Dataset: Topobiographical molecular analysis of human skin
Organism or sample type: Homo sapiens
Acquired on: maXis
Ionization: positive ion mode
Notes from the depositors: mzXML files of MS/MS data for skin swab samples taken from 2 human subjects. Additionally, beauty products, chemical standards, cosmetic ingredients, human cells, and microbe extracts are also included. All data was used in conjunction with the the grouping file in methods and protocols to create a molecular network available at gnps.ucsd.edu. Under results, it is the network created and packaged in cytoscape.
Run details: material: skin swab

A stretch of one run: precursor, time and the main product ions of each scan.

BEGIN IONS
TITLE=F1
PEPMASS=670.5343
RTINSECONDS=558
115.1112 9
173.1529 4
214.1507 4
243.1738 6
272.1888 5
388.2774 4
621.4131 4
658.4694 5
658.9678 7
659.4806 8
666.8024 3
666.9866 100
667.4879 96
667.9924 47
668.4902 25
668.9943 9
END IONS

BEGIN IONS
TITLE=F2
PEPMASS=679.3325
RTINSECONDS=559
283.2640 7
337.1042 64
338.1073 16
365.1352 100
366.1397 28
367.1400 6
675.8658 3
676.6099 9
END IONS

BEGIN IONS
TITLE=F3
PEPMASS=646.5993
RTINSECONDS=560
74.8956 9
96.0868 10
111.0802 9
118.0968 9
141.1127 33
173.1539 28
174.1518 10
175.1291 15
185.1471 9
199.1706 8
233.1710 14
253.2092 9
255.2314 12
272.1986 10
281.2443 11
333.2002 10
337.1039 100
365.1330 14
480.2402 9
494.4572 9
643.5052 17
644.5878 26
END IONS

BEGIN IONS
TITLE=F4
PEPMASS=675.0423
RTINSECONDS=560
173.1527 4
215.1683 3
255.2321 6
283.2616 10
284.2673 6
337.1035 47
338.1073 4
365.1372 100
366.1389 5
521.2911 4
670.9578 4
671.4733 7
672.5242 3
673.4637 5
673.4759 4
END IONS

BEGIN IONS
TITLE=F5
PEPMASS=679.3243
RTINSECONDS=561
231.1942 3
255.2306 9
283.2645 7
284.2740 4
297.2802 5
337.1057 45
338.1090 12
339.1071 4
365.1360 100
366.1386 12
495.2594 3
677.4515 6
END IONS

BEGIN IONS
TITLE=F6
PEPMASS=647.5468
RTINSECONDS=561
141.1141 5
231.1930 5
233.1809 5
261.7103 3
265.2508 3
289.2388 4
297.2753 4
307.1518 3
309.2796 8
337.0403 4
337.1036 100
338.1099 11
347.2683 3
373.8433 4
400.2953 4
631.6375 4
644.1245 3
644.5229 6
644.5887 3
645.5016 7
645.5682 4
647.5394 12
END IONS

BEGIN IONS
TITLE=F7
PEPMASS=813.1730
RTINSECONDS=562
115.1123 18
117.0915 14
173.1525 27
174.1568 5
214.1546 5
231.1957 14
233.1704 5
247.1856 6
283.2576 5
291.2182 5
311.2170 5
503.3481 5
543.4070 5
643.4149 5
793.5195 5
809.6128 67
810.1171 100
810.6174 79
810.8927 5
811.1178 33
811.5659 5
811.6213 24
END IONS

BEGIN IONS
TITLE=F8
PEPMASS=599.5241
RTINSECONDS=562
109.0661 9
116.0552 9
145.1009 9
149.1242 9
187.1539 9
196.1349 9
203.1610 11
207.2111 8
215.9479 8
267.2305 18
276.0878 8
295.1879 11
295.2542 10
296.1910 13
323.2905 9
337.0988 9
365.1355 26
375.3018 9
411.3614 100
412.3668 29
413.3727 10
499.3684 10
END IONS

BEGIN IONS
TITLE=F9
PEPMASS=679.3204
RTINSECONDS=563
255.2325 10
283.2624 9
284.2664 3
337.1055 60
338.1092 14
361.2440 4
365.1349 100
366.1397 20
367.1375 5
368.2627 4
439.2067 4
663.4539 4
664.4543 5
676.5912 3
677.4587 3
677.5358 3
END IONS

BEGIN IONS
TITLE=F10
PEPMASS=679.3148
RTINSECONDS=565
173.1509 3
255.2339 3
337.1041 57
338.1077 13
365.1356 100
366.1407 30
367.1432 4
END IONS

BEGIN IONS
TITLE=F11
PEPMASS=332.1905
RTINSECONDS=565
105.0343 17
149.0594 100
150.0606 6
151.0607 5
END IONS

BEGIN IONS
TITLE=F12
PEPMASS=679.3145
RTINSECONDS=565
337.1033 66
338.1090 16
365.1367 100
366.1399 21
367.1447 4
677.4517 4
END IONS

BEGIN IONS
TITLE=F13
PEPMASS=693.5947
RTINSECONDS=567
115.1116 26
116.0809 31
173.1526 48
175.1320 27
189.1258 26
195.1143 34
233.1802 37
242.9277 25
246.1021 26
255.2318 100
256.2307 58
269.2478 29
284.2616 27
321.3914 26
381.1080 69
397.3808 26
473.3504 26
675.4115 28
690.6243 31
691.0125 27
691.6139 43
691.8915 27
END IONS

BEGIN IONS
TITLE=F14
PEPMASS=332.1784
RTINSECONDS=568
105.0334 24
106.0361 7
143.0755 3
149.0603 100
150.0625 19
151.0658 4
169.1168 3
181.0811 3
220.9082 3
265.1376 3
265.9736 3
269.8595 5
295.1965 6
END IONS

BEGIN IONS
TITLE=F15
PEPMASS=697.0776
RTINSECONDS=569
115.1114 14
117.0875 5
157.1215 6
173.1527 14
217.0831 5
243.9389 5
251.1874 5
299.2413 6
309.2815 5
381.1088 11
386.3108 6
487.3296 6
685.0269 6
685.5212 13
686.5175 5
687.9938 5
693.5320 59
694.0302 100
694.5345 59
694.6318 6
695.0289 15
695.5442 13
END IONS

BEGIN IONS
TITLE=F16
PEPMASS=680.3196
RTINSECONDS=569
175.1320 3
337.1039 66
338.1045 13
339.1158 4
365.1354 100
366.1388 23
367.1394 3
663.4589 4
END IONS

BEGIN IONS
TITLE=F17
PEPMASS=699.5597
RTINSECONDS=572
115.1125 4
117.0894 4
173.1537 5
231.1978 4
243.1752 5
337.1077 4
371.2415 4
429.2884 4
695.5309 4
696.0081 100
696.5094 100
697.0089 56
697.5143 16
698.0141 8
END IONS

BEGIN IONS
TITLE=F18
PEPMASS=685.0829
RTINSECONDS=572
115.1131 23
117.0920 20
173.1522 100
231.1936 33
232.2008 14
233.1758 23
261.1074 11
269.2490 19
269.7196 17
291.2154 14
298.7407 13
327.7625 28
330.2343 13
337.1082 12
356.7823 25
365.1317 15
463.3571 11
682.1614 11
682.5325 11
682.5670 20
683.1614 18
683.5096 13
END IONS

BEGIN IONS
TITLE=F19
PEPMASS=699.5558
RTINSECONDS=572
115.1120 3
173.1510 3
231.1947 3
309.2753 3
696.0079 63
696.5108 100
697.0115 33
697.5142 17
698.0154 6
END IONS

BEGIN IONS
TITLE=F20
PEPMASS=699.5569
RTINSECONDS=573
115.1116 3
173.1544 6
696.0089 53
696.5115 100
697.0101 44
697.5118 14
698.0146 5
END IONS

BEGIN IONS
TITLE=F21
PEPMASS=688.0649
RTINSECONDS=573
115.0748 21
115.1124 49
117.0898 29
173.1538 100
175.1283 22
214.1553 27
231.1985 31
233.1744 49
269.7181 29
272.1975 23
289.2354 37
291.2125 18
327.7592 24
347.2788 17
356.7817 33
365.1359 23
405.3227 20
429.2605 18
685.0186 81
685.5182 91
686.0181 39
686.5096 37
END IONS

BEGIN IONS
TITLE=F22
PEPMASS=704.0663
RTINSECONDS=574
163.0736 6
283.2617 4
309.2778 5
310.2835 4
347.2645 3
362.9308 3
365.1350 100
366.1391 13
367.1469 3
380.9388 3
699.9883 5
701.2371 3
701.5334 5
702.5093 4
702.5267 4
END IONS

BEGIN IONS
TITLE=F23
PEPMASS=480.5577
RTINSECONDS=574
102.0910 18
137.0957 19
141.1148 100
168.0890 19
177.0896 23
177.1108 31
195.1279 20
214.2242 22
250.9004 18
256.2894 25
283.1751 24
298.3127 19
307.8733 25
326.9721 19
394.1644 21
395.2507 19
426.3485 19
435.3652 34
458.8112 24
465.3969 22
477.3857 25
478.1985 21
END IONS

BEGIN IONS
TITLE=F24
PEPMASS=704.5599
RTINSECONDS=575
281.2457 7
283.2655 4
309.2770 7
365.1355 100
366.1370 27
367.1394 4
701.5317 7
702.5265 3
702.6125 4
END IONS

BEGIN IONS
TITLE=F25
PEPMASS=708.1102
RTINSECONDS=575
175.1335 4
243.1122 4
255.2242 4
365.1352 100
366.1373 29
367.1402 5
704.4944 4
704.6239 4
705.0017 7
705.5264 3
705.6072 5
706.4700 9
END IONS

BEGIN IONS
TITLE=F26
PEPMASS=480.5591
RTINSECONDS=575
123.9386 15
141.0702 15
141.1129 100
162.9982 23
224.0694 16
224.1497 16
226.9477 15
239.1427 19
256.2556 32
256.2788 20
257.2643 30
264.8167 16
267.1385 20
281.8058 20
284.2980 18
337.1154 26
340.2011 17
435.3711 30
443.8121 23
457.1176 16
463.3710 15
478.3158 31
END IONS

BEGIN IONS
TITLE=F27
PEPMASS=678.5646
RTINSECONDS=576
337.1044 47
338.1093 10
365.1353 100
366.1386 17
676.6115 3
END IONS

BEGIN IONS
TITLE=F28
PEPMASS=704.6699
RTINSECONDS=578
92.0546 3
97.0638 3
99.0405 4
117.0913 4
121.1052 3
141.1155 3
145.0347 4
169.2021 3
233.1758 5
253.2146 4
281.2432 11
309.2780 12
327.0805 3
328.2502 3
337.2632 3
360.2750 3
365.1353 100
366.1379 21
367.1418 3
503.3942 4
702.4911 3
702.6354 5
END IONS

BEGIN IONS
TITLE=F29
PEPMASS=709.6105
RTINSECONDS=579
309.2782 8
310.2837 4
337.1051 3
365.1357 100
366.1408 32
367.1429 3
706.4883 3
706.6056 3
707.5758 4
END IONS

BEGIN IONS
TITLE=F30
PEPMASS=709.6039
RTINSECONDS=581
243.0936 5
309.2816 14
310.2792 4
365.1351 100
366.1393 34
367.1389 12
707.5674 9
END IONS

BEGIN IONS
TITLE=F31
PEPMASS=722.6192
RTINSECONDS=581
115.1141 27
117.0901 73
159.9791 26
175.1310 34
281.2470 38
283.2630 100
313.2265 29
365.2931 25
381.1110 55
705.4987 25
714.0383 52
714.5569 42
716.9363 25
718.6138 26
719.4538 43
719.6256 33
720.0329 40
720.2177 43
720.5410 47
720.6188 69
721.0118 28
721.0496 35
END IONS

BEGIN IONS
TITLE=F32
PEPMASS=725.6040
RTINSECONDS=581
133.1072 8
141.1130 10
173.1523 16
176.1361 7
233.1758 8
243.1788 7
269.7169 12
295.2627 7
337.1018 11
395.4096 7
405.3077 9
706.6400 10
714.0331 7
718.6730 8
721.6348 7
722.2381 7
722.5515 72
723.0529 100
723.3255 9
723.5594 55
724.0482 31
725.5988 13
END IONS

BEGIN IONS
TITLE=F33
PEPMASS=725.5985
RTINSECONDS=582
115.1124 23
117.0899 8
173.1536 18
205.1613 5
214.1664 6
231.1953 11
233.1740 8
269.7199 8
337.1082 6
371.2364 6
381.1086 11
429.2856 7
706.5976 5
714.0413 11
714.5308 9
715.0571 5
722.5493 93
722.8848 7
723.0542 100
723.5558 47
723.8271 7
724.0592 25
END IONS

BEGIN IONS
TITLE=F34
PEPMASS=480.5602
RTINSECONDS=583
116.1024 30
133.0980 26
137.1286 25
141.1132 100
161.0169 31
169.1557 25
209.0988 29
256.2630 16
281.1392 24
283.1712 24
337.0982 35
396.2561 24
416.2608 34
429.7349 32
461.4351 26
464.3788 22
465.3803 24
478.2322 29
478.2994 24
478.4820 24
END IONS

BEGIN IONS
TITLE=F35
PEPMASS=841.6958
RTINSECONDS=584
115.1124 12
173.1508 17
197.1415 7
203.1583 8
214.1547 8
231.1946 13
234.1849 9
261.7072 8
289.2410 9
291.2173 15
371.2356 12
501.9134 8
601.4303 12
670.8823 8
728.0224 9
837.5985 9
838.1430 9
838.6371 100
839.1371 84
839.2590 8
839.6403 58
840.1332 46
END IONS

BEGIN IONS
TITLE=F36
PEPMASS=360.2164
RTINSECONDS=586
105.0334 29
106.0346 3
163.0751 100
164.0784 14
END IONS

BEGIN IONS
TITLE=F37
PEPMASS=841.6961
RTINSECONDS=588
115.0754 6
115.1125 7
116.1173 5
117.0951 9
173.1527 16
174.1585 4
226.9482 6
231.1953 13
233.1730 16
269.2438 6
270.2506 7
350.2204 5
502.3857 5
601.4356 5
830.1243 7
838.2830 5
838.6335 78
838.7983 6
839.0490 6
839.1342 100
839.6381 71
840.1488 24
END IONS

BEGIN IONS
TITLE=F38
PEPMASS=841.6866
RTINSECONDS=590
117.0906 12
173.1534 16
174.1613 5
231.1994 4
233.1739 13
237.1455 4
241.1960 4
269.7254 4
291.2118 4
327.7495 4
347.2739 5
371.2349 5
429.2794 5
487.3240 4
488.3132 5
830.6104 5
837.5995 4
838.6319 55
838.8967 4
839.1389 100
839.6367 33
840.1411 12
END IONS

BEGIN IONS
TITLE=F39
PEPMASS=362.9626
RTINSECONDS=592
105.0343 27
106.0360 12
149.0561 10
151.0998 11
158.9641 12
163.0762 100
164.0787 29
165.0805 12
191.0680 10
226.9534 28
227.0856 10
243.0963 12
300.2700 10
END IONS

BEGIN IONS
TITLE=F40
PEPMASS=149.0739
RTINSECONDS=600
84.0105 18
100.9592 18
105.0340 100
106.0381 20
127.9889 21
128.0181 28
129.9546 16
130.0094 29
130.9640 24
130.9845 16
131.9264 11
132.0027 27
133.9595 17
141.0397 15
146.9566 16
END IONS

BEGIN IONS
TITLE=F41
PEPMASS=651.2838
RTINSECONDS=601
105.0453 5
200.0888 6
257.8926 6
293.2121 7
295.2176 7
305.0245 5
312.0271 5
319.0595 9
336.8947 7
337.1373 100
338.1407 36
339.1453 9
346.7831 6
350.9241 6
367.9321 10
434.9399 5
472.9935 6
552.4705 6
560.0538 5
561.8104 6
593.7929 5
595.7957 6
END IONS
